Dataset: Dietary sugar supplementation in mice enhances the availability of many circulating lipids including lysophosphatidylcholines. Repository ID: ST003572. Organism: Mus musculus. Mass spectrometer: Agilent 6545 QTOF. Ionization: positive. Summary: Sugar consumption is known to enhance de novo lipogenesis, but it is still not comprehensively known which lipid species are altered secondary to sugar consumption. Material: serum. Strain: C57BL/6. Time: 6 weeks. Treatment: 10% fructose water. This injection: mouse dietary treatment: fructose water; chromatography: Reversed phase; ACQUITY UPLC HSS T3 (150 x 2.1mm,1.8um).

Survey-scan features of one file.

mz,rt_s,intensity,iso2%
798.5,1114,7.2e2,-
936.6,1114,3.5e2,-
689.5,1115,1.9e3,-
1484.9,1115,1.6e3,-
728.6,1115,8.7e2,-
705.5,1115,4.6e2,-
533.4,1115,4.5e2,-
986.6,1115,4.4e2,-
1008.5,1115,3.8e2,-
895.6,1115,1.5e3,-
802.6,1115,5.1e2,-
1170.2,1115,4.9e2,-
786.7,1115,4.9e2,-
1169.7,1115,3.8e2,-
780.6,1116,1.0e3,-
625.6,1116,4.0e2,-
369.4,1116,1.0e3,-
946.6,1118,4.2e2,-
839.6,1118,4.1e2,-
837.6,1118,4.0e2,-
538.5,1118,3.5e2,-
374.4,1119,9.0e2,-
814.6,1119,1.9e3,21
990.7,1120,4.0e2,-
338.3,1121,5.1e2,-
429.4,1122,3.9e2,-
704.5,1122,3.5e2,-
743.5,1123,5.3e2,-
220.9,1123,5.0e2,-
784.6,1124,2.2e3,-
730.6,1125,1.1e3,-
580.4,1125,8.2e2,-
714.5,1125,8.2e2,-
741.5,1125,6.1e2,-
798.6,1125,5.1e2,-
774.5,1125,4.5e2,-
159.0,1125,4.6e2,-
537.5,1125,3.5e2,-
753.6,1126,1.8e3,-
716.4,1126,4.0e2,-
804.6,1127,1.8e3,-
782.7,1128,8.0e2,-
756.6,1128,1.5e3,-
792.6,1128,1.4e3,-
794.6,1129,5.1e2,-
1441.1,1129,3.8e2,-
723.5,1130,5.6e2,-
520.5,1130,3.6e2,-
792.6,1130,1.9e3,-
944.7,1130,5.3e2,-
702.4,1131,1.7e3,-
607.4,1131,9.0e2,-
1363.9,1131,1.6e3,-
753.4,1131,1.2e3,-
1325.9,1131,1.1e3,-
770.4,1131,7.5e2,-
821.4,1131,3.4e2,-
721.5,1132,2.0e3,-
688.4,1132,6.3e2,-
945.7,1132,3.6e2,-
743.5,1134,3.4e2,-
660.6,1135,7.0e2,-
665.5,1135,1.2e3,-
532.5,1135,3.6e2,-
808.7,1136,1.1e3,-
548.5,1136,4.3e2,-
370.4,1136,3.8e2,-
588.5,1137,1.0e3,-
799.7,1137,7.6e2,-
846.6,1137,3.8e2,-
610.2,1137,4.2e2,-
624.6,1137,4.0e2,-
566.6,1138,5.9e2,-
559.4,1138,1.6e3,-
554.5,1138,9.6e2,-
716.4,1140,4.5e2,-
704.5,1141,3.7e2,-
264.9,1141,4.6e2,-
892.5,1141,4.2e2,-
610.5,1142,1.6e3,-
288.9,1142,3.9e2,-
631.5,1142,7.2e2,-
220.9,1143,5.4e2,-
848.6,1143,3.6e2,-
766.6,1144,1.1e3,-
844.7,1144,6.2e2,-
866.7,1144,1.2e3,-
227.0,1145,5.5e2,-
840.7,1145,3.9e2,-
338.3,1146,5.7e2,-
793.8,1147,6.6e2,-
337.3,1147,4.4e2,-
339.3,1148,5.0e2,-
779.8,1148,1.7e3,-
766.6,1148,8.6e2,-
514.4,1148,6.4e2,-
849.6,1148,5.0e2,-
370.4,1149,4.3e2,-
657.5,1149,1.9e3,21
826.6,1149,1.7e3,-
